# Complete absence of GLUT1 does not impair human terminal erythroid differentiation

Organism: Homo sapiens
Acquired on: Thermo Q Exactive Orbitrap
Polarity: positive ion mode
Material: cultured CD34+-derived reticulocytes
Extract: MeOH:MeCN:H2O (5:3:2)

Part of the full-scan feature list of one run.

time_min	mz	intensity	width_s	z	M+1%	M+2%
0.60	192.9099	2.7e5	1	-	-	-
0.60	189.1596	1.2e6	3	1	10	-
0.60	420.8843	1.1e6	1	-	-	-
0.60	708.8066	5.7e5	1	-	-	-
0.60	692.8324	5.1e5	1	-	-	-
0.60	776.7934	4.7e5	1	-	-	-
0.60	84.9119	3.8e5	2	-	-	-
0.60	255.9776	3.6e5	1	-	-	-
0.60	844.7805	3.5e5	1	-	-	-
0.60	254.8990	3.3e5	1	-	-	-
0.60	271.9515	2.9e5	1	-	-	-
0.60	766.7626	2.8e5	1	-	-	-
0.61	232.8964	8.2e6	1	-	-	-
0.61	216.9226	7.4e6	1	-	-	-
0.61	234.8937	3.4e6	1	-	-	-
0.61	218.9196	2.5e6	1	-	-	-
0.61	352.8970	1.1e6	1	-	-	-
0.61	120.0034	5.5e5	1	-	-	-
0.61	135.9771	3.6e5	1	-	-	-
0.61	112.8961	7.9e6	2	-	-	-
0.61	114.8931	2.5e6	2	-	-	-
0.61	98.9193	1.9e6	3	-	-	-
0.61	222.8677	1.6e6	1	-	-	-
0.61	206.8938	1.5e6	1	-	-	-
0.61	225.0344	9.7e5	1	-	-	-
0.61	208.8908	9.7e5	1	-	-	-
0.61	116.8911	4.0e5	2	-	-	-
0.61	104.9927	3.3e5	1	-	-	-
0.61	241.0083	3.1e5	1	-	-	-
0.62	219.0264	1.5e7	2	1	7	7
0.62	104.1074	1.2e7	2	1	6	-
0.62	80.9486	7.0e6	3	-	-	-
0.62	96.9223	6.2e6	3	-	-	-
0.62	82.9456	2.5e6	3	-	-	-
0.62	357.2491	2.2e6	2	1	17	-
0.62	150.1124	1.9e6	1	-	-	-
0.62	179.1283	1.3e6	2	2	18	-
0.62	254.8234	1.1e6	2	-	-	-
0.62	388.7116	7.4e5	2	-	-	-
0.62	87.0811	6.7e5	1	-	-	-
0.62	448.6671	5.1e5	2	-	-	-
0.62	178.0086	4.2e5	3	-	-	-
0.62	372.7376	4.0e5	2	-	-	-
0.62	76.0401	3.8e5	2	-	-	-
0.62	386.7145	3.8e5	2	-	-	-
0.62	170.0924	3.7e5	1	-	-	-
0.62	106.0867	3.5e5	1	-	-	-
0.62	198.1237	2.7e5	1	-	-	-
0.62	374.7348	2.6e5	2	-	-	-
0.62	203.0522	8.7e7	3	1	7	1
0.62	205.0681	1.9e7	2	1	7	1
0.62	383.1154	5.0e6	2	1	14	3
0.62	221.0420	3.8e6	2	1	6	7
0.62	156.0420	2.6e6	2	1	7	7
0.62	140.0681	2.4e6	2	1	6	-
0.62	196.8650	1.8e6	2	-	-	-
0.62	198.8620	1.7e6	2	-	-	-
0.62	212.8388	1.6e6	2	-	-	-
0.62	214.8359	1.5e6	2	-	-	-
0.62	256.8204	1.4e6	2	-	-	-
0.62	272.7944	1.4e6	2	-	-	-
0.62	138.9064	1.1e6	2	-	-	-
0.62	270.7973	9.7e5	2	-	-	-
0.62	148.0603	9.4e5	2	1	6	-
0.62	288.7683	8.0e5	2	-	-	-
0.62	330.7529	8.0e5	2	-	-	-
0.62	140.9034	7.7e5	2	-	-	-
0.62	376.9280	6.6e5	2	-	-	-
0.62	274.7914	6.5e5	2	-	-	-
0.62	170.8542	6.5e5	2	-	-	-
0.62	154.8803	6.4e5	2	-	-	-
0.62	404.6854	6.0e5	2	-	-	-
0.62	134.0448	6.0e5	3	-	-	-
0.62	390.7085	5.7e5	2	-	-	-
0.62	378.9250	5.3e5	2	-	-	-
0.62	286.7712	5.1e5	2	-	-	-
0.62	200.8590	5.1e5	2	-	-	-
0.62	332.7500	5.0e5	2	-	-	-
0.62	406.6825	4.9e5	2	-	-	-
0.62	290.7655	4.8e5	2	-	-	-
0.62	314.7790	4.8e5	2	-	-	-
0.62	230.8099	4.7e5	2	-	-	-
0.62	156.8774	4.5e5	2	-	-	-
0.62	369.2492	4.5e5	2	-	-	-
0.62	328.7558	4.5e5	2	-	-	-
0.62	446.6699	4.4e5	2	-	-	-
0.62	172.8514	4.2e5	2	-	-	-
0.62	228.8127	4.2e5	2	-	-	-
0.62	385.1311	4.2e5	2	1	13	-
0.62	346.7268	3.9e5	2	-	-	-
0.62	316.7760	3.8e5	2	-	-	-
0.62	464.6411	3.6e5	2	-	-	-
0.62	462.6439	3.6e5	2	-	-	-
0.62	279.0473	3.5e5	3	-	-	-
0.62	276.9848	3.4e5	2	-	-	-
0.62	192.0240	3.3e5	2	-	-	-
0.62	312.7818	3.3e5	2	-	-	-
0.62	198.0847	2.9e5	2	-	-	-
0.62	348.7240	2.8e5	2	-	-	-
0.62	304.7423	2.8e5	2	-	-	-
0.62	159.0764	2.7e5	2	-	-	-
0.62	510.8162	2.7e5	2	-	-	-
0.62	392.7057	2.7e5	2	-	-	-
0.63	118.0865	4.3e7	2	1	3	-
0.63	162.1123	2.9e7	2	1	8	1
0.63	249.0368	3.6e6	3	1	8	7
0.63	261.0109	1.9e6	2	1	6	36
0.63	114.0665	1.5e6	2	-	-	-
0.63	318.9695	1.1e6	2	1	7	67
0.63	160.0967	1.0e6	2	1	8	-
0.63	76.0765	7.1e5	2	-	-	-
0.63	193.1545	5.4e5	1	-	-	-
0.63	263.0266	4.8e5	2	-	-	-
0.63	334.9433	4.3e5	2	-	-	-
0.63	336.9404	3.1e5	2	-	-	-
0.63	441.0740	3.1e5	2	-	-	-
0.63	152.0220	3.0e5	2	-	-	-
0.63	394.8992	2.9e5	2	-	-	-
0.64	132.0766	8.2e7	2	1	5	-
0.64	233.0630	8.9e6	2	1	8	2
0.64	249.1555	2.5e6	2	1	8	-
0.64	170.0325	1.8e6	2	1	4	7
0.64	136.0481	1.3e6	2	1	6	19
0.64	90.0556	1.3e6	3	-	-	-
0.64	154.0586	1.2e6	2	-	-	-
0.64	196.8777	9.7e5	4	-	-	-
0.64	87.0811	9.4e5	3	-	-	-
0.64	133.0739	9.0e5	2	-	-	-
0.64	238.8623	5.8e5	3	-	-	-
0.64	222.8885	5.2e5	3	-	-	-
0.64	129.0659	3.9e5	2	-	-	-
0.64	200.9066	3.4e5	4	-	-	-
0.64	274.8387	3.0e5	3	-	-	-
0.64	291.0213	2.8e5	2	-	-	-
0.64	258.8651	2.7e5	3	-	-	-
0.64	280.8468	2.7e5	3	-	-	-
0.64	146.1174	2.1e7	1	1	8	-
0.64	116.0709	4.9e6	2	1	5	-
0.64	180.9038	2.5e6	7	-	-	-
0.64	85.0291	9.6e5	3	-	-	-
0.64	206.1518	7.3e5	2	2	28	-
0.64	70.0660	4.0e5	2	-	-	-
0.64	296.8208	3.2e5	3	-	-	-
0.64	263.1458	3.2e5	1	-	-	-
0.64	380.9695	2.9e5	3	-	-	-
0.65	164.9300	2.9e6	8	-	-	-
0.65	142.9480	2.6e6	8	-	-	-
0.65	323.0110	1.3e6	5	1	8	-
0.65	158.9220	1.0e6	7	-	-	-
0.65	263.0734	6.3e5	3	1	11	-
0.65	244.0790	5.1e5	3	-	-	-
0.65	127.0391	3.9e5	3	-	-	-
0.65	216.8805	3.3e5	3	-	-	-
0.65	144.1018	1.7e7	1	1	7	-
0.65	348.0699	3.1e6	1	1	11	-
0.65	370.0518	9.9e5	1	1	11	-
0.65	230.0956	7.8e5	2	1	9	-
0.65	268.0512	4.3e5	2	-	-	-
0.65	246.0903	4.0e5	2	-	-	-
0.65	187.0575	3.8e5	2	-	-	-
0.65	252.0774	3.3e5	1	-	-	-
0.65	392.0337	3.2e5	1	-	-	-
0.65	183.0862	3.0e5	4	-	-	-
0.66	159.0627	4.9e6	2	-	-	-
0.66	176.1280	1.2e6	2	1	9	27
0.66	137.0808	1.1e6	2	-	-	-
0.66	119.0705	7.4e5	2	-	-	-
0.66	136.0617	7.2e5	2	-	-	-
0.66	134.0270	4.9e5	1	-	-	-
0.66	101.0602	2.9e5	2	-	-	-
0.66	308.0905	2.5e7	2	1	11	4
0.66	204.1228	2.5e7	2	1	10	1
0.66	160.1331	1.5e7	1	1	8	-
0.66	241.1543	1.3e7	1	1	13	1
0.66	307.0828	1.2e7	2	2	24	-
0.66	330.0725	8.7e6	2	1	11	4
0.66	229.1545	6.5e6	1	1	12	-
0.66	192.1593	4.5e6	1	1	9	-
0.66	203.1389	3.6e6	2	1	10	-
0.66	346.0464	3.0e6	1	1	9	9
0.66	262.1282	2.8e6	1	1	12	-
0.66	202.1800	2.7e6	1	1	10	-
0.66	352.0544	2.5e6	1	1	9	6
0.66	613.1584	2.0e6	2	1	28	11
0.66	102.1282	1.9e6	1	1	7	-
0.66	374.0364	1.2e6	1	1	7	-
0.66	368.0284	1.1e6	1	1	10	10
0.66	635.1403	1.0e6	2	-	-	-
0.66	179.0483	8.7e5	1	-	-	-
0.66	189.0732	8.5e5	2	-	-	-
0.66	390.0102	8.0e5	1	1	13	11
0.66	169.0355	7.1e5	1	-	-	-
0.66	139.0501	7.0e5	1	-	-	-
0.66	454.1483	5.3e5	1	1	18	-
0.66	208.0827	4.9e5	2	-	-	-
0.66	208.1542	4.5e5	1	-	-	-
0.66	224.1279	4.4e5	2	1	13	-
0.66	657.1220	4.2e5	2	1	33	-
0.66	145.0495	4.1e5	3	-	-	-
0.66	188.1154	3.9e5	1	-	-	-
0.66	188.1280	3.8e5	1	-	-	-
0.66	476.1304	3.5e5	1	-	-	-
0.66	436.1378	3.4e5	2	1	19	-
0.66	72.0816	3.2e5	1	-	-	-
0.66	172.1331	2.7e5	1	-	-	-
0.67	218.1385	2.8e6	2	1	12	-
0.67	112.1124	2.5e6	1	1	9	-
0.67	262.1645	2.4e6	1	1	12	-
0.67	192.0323	2.4e6	1	1	6	-
0.67	146.0269	1.4e6	2	-	-	-
0.67	214.0142	6.8e5	1	1	13	-
0.67	261.0366	4.4e5	4	-	-	-
0.67	194.1175	4.3e5	1	-	-	-
0.67	235.9961	2.6e5	2	-	-	-
0.67	98.9846	1.0e7	7	-	-	-
0.67	130.0500	2.5e6	4	1	6	-
0.69	262.9067	5.9e5	5	-	-	-
0.69	278.8806	3.9e5	6	-	-	-
0.72	173.0785	1.1e6	4	1	7	-
0.72	113.0713	2.7e5	8	-	-	-
0.72	141.1133	2.4e6	62	-	-	-
0.72	74.0609	4.1e5	10	-	-	-
0.74	123.0555	1.6e6	11	1	7	-
0.82	613.1587	1.4e6	5	1	26	9
0.82	635.1407	3.6e5	5	-	-	-
0.83	307.0829	9.2e6	5	2	25	-
0.83	308.0819	7.1e5	5	2	21	-
0.96	140.0818	3.1e5	24	1	7	-
0.99	241.1545	6.8e5	16	1	12	-
1.02	132.1020	3.6e5	9	1	7	-
1.02	188.1155	3.1e5	4	2	15	-
1.08	218.1386	6.6e5	5	1	11	-
1.08	113.9641	8.0e5	20	-	-	-
1.08	262.1648	4.9e5	5	1	14	-
1.12	173.0785	9.0e5	8	1	7	-
1.12	151.0966	5.4e5	8	1	7	-
1.23	118.0865	1.5e6	34	-	-	-
1.24	141.9586	6.6e5	54	1	3	-
1.24	158.0029	2.9e5	54	-	-	-
1.36	87.0811	7.7e5	34	-	-	-
1.47	139.9822	3.2e5	44	-	-	-
1.54	140.0818	3.1e5	6	1	6	-
1.63	158.9614	4.6e5	49	1	2	-
1.64	194.1176	3.0e5	3	-	-	-
1.66	195.1226	2.7e6	2	1	9	-
1.66	217.1046	2.0e6	2	1	9	-
1.66	240.1804	4.0e5	2	1	11	-
1.66	206.1387	4.3e5	2	-	-	-
1.67	98.5126	8.8e5	52	-	-	-
1.68	394.1642	5.2e5	2	-	-	-
1.68	279.6861	4.8e5	1	2	33	-
1.69	239.1488	7.4e6	2	1	11	1
1.69	261.1308	1.7e6	2	-	-	-
1.69	284.2066	9.6e5	1	-	-	-
1.69	256.1754	7.7e5	2	-	-	-
1.69	109.1017	5.4e5	2	-	-	-
1.69	420.1433	5.4e5	2	1	17	-
1.69	133.0861	4.2e5	2	-	-	-
1.69	294.8610	3.6e5	1	3	44	-
1.69	432.1798	2.8e5	1	-	-	-
1.69	283.1750	3.2e6	1	1	13	-
1.69	429.1487	2.4e6	2	2	38	-
1.69	300.2016	2.3e6	1	-	-	-
1.69	496.1959	2.2e6	2	1	21	-
1.69	188.0706	1.9e6	2	-	-	-
1.69	113.9641	9.6e5	36	1	2	-
1.69	473.1750	8.5e5	1	2	41	-
1.69	346.1794	5.6e5	1	-	-	-
1.69	328.2328	3.5e5	1	-	-	-
1.69	231.1203	2.9e5	4	-	-	-
1.69	241.1046	2.8e5	2	-	-	-
1.70	495.1880	7.4e5	2	-	-	-
1.70	305.1570	6.1e5	2	-	-	-
1.70	584.2483	6.0e5	1	-	-	-
1.70	408.1798	3.1e5	2	-	-	-
1.71	247.1442	2.9e6	1	1	14	-
1.71	344.2279	1.1e6	2	-	-	-
1.71	347.1237	5.6e5	2	1	19	-
1.71	388.2540	5.2e5	1	-	-	-
1.71	269.1261	2.7e5	1	-	-	-
1.72	225.1098	8.4e5	2	1	11	-
1.72	115.0758	5.2e5	2	-	-	-
1.72	167.1068	5.0e5	2	-	-	-
1.72	466.2218	2.4e6	1	1	22	-
1.72	130.1592	1.5e6	2	1	7	-
1.73	114.0918	5.4e5	2	-	-	-
1.74	241.2037	1.2e6	1	2	29	-
1.74	688.5026	6.7e5	1	-	-	-
1.74	658.6992	4.7e5	1	-	-	-
1.74	631.2952	4.0e5	1	-	-	-
1.74	606.0438	4.0e5	1	-	-	-
1.74	631.3785	3.1e5	1	-	-	-
1.74	606.1232	2.7e5	1	-	-	-
1.74	658.8296	2.7e5	1	-	-	-
1.74	684.5824	7.1e5	1	-	-	-
1.74	684.6827	7.0e5	1	-	-	-
1.74	658.6552	6.6e5	1	-	-	-
1.74	684.4827	6.0e5	1	-	-	-
1.74	688.5482	5.5e5	1	-	-	-
1.74	622.3481	5.5e5	1	-	-	-
1.74	658.5687	5.2e5	1	-	-	-
1.74	631.2117	5.2e5	1	-	-	-
1.74	721.1449	5.1e5	1	-	-	-
1.74	622.2568	5.0e5	1	-	-	-
1.74	631.2533	4.7e5	1	-	-	-
1.74	721.3364	4.6e5	1	-	-	-
1.74	658.6118	4.6e5	1	-	-	-
1.74	721.4312	4.4e5	1	-	-	-
1.74	688.5930	4.3e5	1	-	-	-
1.74	688.6397	4.2e5	1	-	-	-
1.74	631.1285	4.0e5	1	-	-	-
1.74	684.3823	4.0e5	1	2	80	-
1.74	688.4569	3.8e5	1	-	-	-
1.74	688.4108	3.6e5	1	-	-	-
1.74	721.5277	3.6e5	1	-	-	-
1.74	658.5242	3.5e5	1	-	-	-
1.74	658.7856	3.4e5	1	-	-	-
1.74	622.4395	3.4e5	1	-	-	-
1.74	631.1699	3.3e5	1	-	-	-
1.74	622.5296	3.3e5	1	-	-	-
1.74	688.6847	3.2e5	2	-	-	-
1.74	631.3372	3.2e5	1	-	-	-
1.74	684.2824	3.1e5	1	-	-	-
1.75	215.1255	7.9e5	2	-	-	-
1.75	193.1436	2.8e5	2	-	-	-
1.75	462.1905	2.0e6	2	1	21	-
1.76	251.1254	4.3e5	2	-	-	-
1.76	129.0912	3.9e5	2	-	-	-
1.76	276.1264	3.8e5	1	-	-	-
1.76	211.1332	3.7e5	2	-	-	-
1.76	113.0965	3.2e5	1	-	-	-
1.77	201.1597	1.1e6	2	-	-	-
1.77	385.2194	3.3e5	2	1	20	-
1.77	73.0657	5.3e5	2	-	-	-
1.77	361.1391	4.2e5	2	-	-	-
1.77	123.1171	2.8e5	2	-	-	-
1.78	342.2637	1.6e6	2	1	21	-
1.78	396.2378	3.7e5	1	1	22	-
1.79	352.2480	2.6e6	2	1	23	-
1.79	212.0917	2.7e5	2	-	-	-
1.79	194.1149	3.4e5	2	-	-	-
1.79	172.1331	3.1e5	2	-	-	-
1.80	98.5125	8.7e5	9	-	-	-
1.80	127.0755	2.8e5	2	-	-	-
1.81	273.1669	1.0e6	2	1	13	-
1.81	251.1851	9.0e5	2	1	13	-
1.81	137.1324	6.0e5	2	1	10	-
1.81	172.0787	5.0e5	2	-	-	-
1.82	115.0756	2.9e6	2	1	7	-
1.82	97.0653	4.9e5	2	-	-	-
1.82	198.1487	4.4e5	2	-	-	-
1.83	154.9902	6.0e5	11	1	5	67
1.83	100.5104	3.5e5	9	-	-	-
1.83	149.0448	8.7e6	2	1	4	6
1.83	190.0712	3.2e6	2	1	6	7
1.83	246.2425	2.1e6	2	1	15	-
1.83	83.0611	1.4e6	16	1	5	-
1.83	114.0737	1.2e6	7	-	-	-
1.83	139.9878	1.2e6	8	1	4	39
1.83	167.0554	1.0e6	2	-	-	-
1.83	150.0444	8.8e5	2	-	-	-
1.83	89.5074	8.1e5	14	-	-	-
1.83	115.9644	5.6e5	9	-	-	-
1.83	177.0397	5.1e5	2	-	-	-
1.83	151.0241	4.0e5	2	-	-	-
1.83	315.1334	3.0e5	3	-	-	-
1.83	191.0708	2.7e5	2	-	-	-
1.84	111.0205	3.0e6	8	-	-	-
1.84	110.0204	1.5e6	12	-	-	-
1.84	112.0183	1.2e6	8	-	-	-
1.84	90.5076	8.1e5	9	-	-	-
1.84	91.5053	3.1e5	9	-	-	-
1.85	184.9854	3.2e5	8	-	-	-
1.85	309.2267	4.7e5	2	1	18	12
1.86	109.1015	6.1e6	2	1	9	-
1.86	127.1118	7.3e5	2	1	10	-
1.86	163.1327	5.9e5	2	-	-	-
1.86	257.2219	4.3e5	2	-	-	-
1.86	195.1378	3.6e5	2	1	13	-
1.86	185.1144	3.1e5	2	-	-	-
1.87	99.5127	9.6e5	9	-	-	-
1.87	111.5222	2.8e5	8	-	-	-
1.89	341.1953	3.7e5	2	-	-	-
1.89	285.1328	3.5e5	2	-	-	-
1.89	195.1017	3.3e5	2	1	9	-
1.89	216.1956	2.9e5	2	-	-	-
1.89	213.1120	2.8e5	2	1	12	-
1.89	274.2735	5.4e6	2	1	17	2
1.89	200.1643	4.7e5	2	1	11	-
1.90	226.1799	1.7e6	2	1	14	-
1.90	244.1905	5.9e5	2	1	14	-
1.90	266.1723	5.5e5	2	-	-	-
1.91	427.2662	6.2e5	2	1	24	-
1.92	186.1307	1.2e6	10	1	9	-
1.92	200.2371	5.7e5	2	1	13	-
1.93	230.2476	7.0e5	2	1	14	-
1.93	343.2853	3.0e5	9	2	47	-
1.94	214.2527	1.5e6	2	1	15	-
1.94	343.2951	5.0e5	2	1	21	-
1.96	166.0861	8.5e5	2	1	10	-
